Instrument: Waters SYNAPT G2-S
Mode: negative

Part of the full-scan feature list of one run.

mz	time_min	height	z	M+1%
276.844	0.22	2.3e2	-	-
168.889	0.29	2.4e2	-	-
116.929	0.32	2.3e2	-	-
374.803	0.32	2.3e2	-	-
152.917	0.36	4.5e2	-	-
258.990	0.36	2.1e2	-	-
152.894	0.40	3.7e2	-	-
145.930	0.42	4.5e2	-	-
304.909	0.42	2.9e2	-	-
365.805	0.44	2.4e2	-	-
226.916	0.45	3.5e2	-	-
307.148	0.62	3.2e3	-	-
145.097	0.62	8.6e2	-	-
112.985	0.64	2.4e3	-	-
154.016	0.64	5.7e2	-	-
191.055	0.65	3.5e3	-	-
165.040	0.65	3.3e3	-	-
215.031	0.65	2.8e3	-	-
135.029	0.65	2.8e3	-	-
124.991	0.65	1.7e3	-	-
391.097	0.65	1.5e3	-	-
351.053	0.67	4.4e3	-	-
155.045	0.67	4.2e3	-	-
209.065	0.67	3.8e3	-	-
711.208	0.67	3.6e3	-	-
152.002	0.67	3.0e3	-	-
451.104	0.67	2.7e3	-	-
300.036	0.67	2.0e3	-	-
628.167	0.67	1.6e3	-	-
143.034	0.67	1.3e3	-	-
835.269	0.67	1.2e3	-	-
790.217	0.67	9.6e2	-	-
226.036	0.67	4.2e2	-	-
256.047	0.67	3.3e2	-	-
701.180	0.69	4.4e3	1	27
144.029	0.69	4.0e3	-	-
549.160	0.69	3.4e3	-	-
763.175	0.69	2.9e3	-	-
117.019	0.69	2.6e3	-	-
119.034	0.69	1.5e3	-	-
254.032	0.69	9.7e2	-	-
429.120	0.69	9.2e2	-	-
163.024	0.69	9.2e2	-	-
242.077	0.69	7.7e2	-	-
227.101	0.69	4.5e2	-	-
882.246	0.69	4.5e2	-	-
141.019	0.69	3.6e2	-	-
209.029	0.71	4.5e3	-	-
369.099	0.71	3.9e3	-	-
173.056	0.71	3.1e3	-	-
111.019	0.71	3.0e3	-	-
273.026	0.71	2.6e3	-	-
106.980	0.71	2.2e3	-	-
146.045	0.71	2.1e3	-	-
159.029	0.71	1.9e3	-	-
304.031	0.71	9.6e2	-	-
337.074	0.71	9.1e2	-	-
113.024	0.71	7.0e2	-	-
311.096	0.71	4.6e2	-	-
116.034	0.71	4.5e2	-	-
322.041	0.72	3.4e3	-	-
295.057	0.72	3.3e3	-	-
243.016	0.72	2.1e3	-	-
163.060	0.72	1.3e3	-	-
663.121	0.72	1.3e3	1	43
158.044	0.72	1.1e3	-	-
212.022	0.72	9.8e2	-	-
100.040	0.72	6.4e2	-	-
204.032	0.72	6.3e2	-	-
188.056	0.74	1.3e3	-	-
252.052	0.74	1.0e3	-	-
187.071	0.77	2.9e3	-	-
130.022	0.77	2.1e3	-	-
111.217	0.77	1.3e3	-	-
191.362	0.77	9.9e2	-	-
234.989	0.77	8.5e2	-	-
191.415	0.77	7.7e2	-	-
191.303	0.77	7.2e2	-	-
111.262	0.77	3.8e2	-	-
338.012	0.77	2.7e2	-	-
1181.325	0.79	3.8e3	-	-
435.952	0.79	3.0e3	-	-
235.038	0.79	2.1e3	-	-
191.382	0.79	1.5e3	-	-
191.403	0.79	1.0e3	-	-
111.224	0.79	6.7e2	-	-
473.905	0.79	4.8e2	-	-
271.004	0.79	2.9e2	-	-
245.028	0.80	8.9e2	-	-
208.027	0.80	8.4e2	-	-
283.002	0.80	5.7e2	-	-
152.986	0.80	5.2e2	-	-
387.012	0.80	3.9e2	-	-
111.190	0.80	3.2e2	-	-
103.039	0.82	1.8e3	-	-
469.080	0.82	1.2e3	-	-
695.178	0.82	1.2e3	-	-
348.083	0.82	7.4e2	-	-
443.982	0.82	4.8e2	-	-
127.039	0.84	2.2e3	-	-
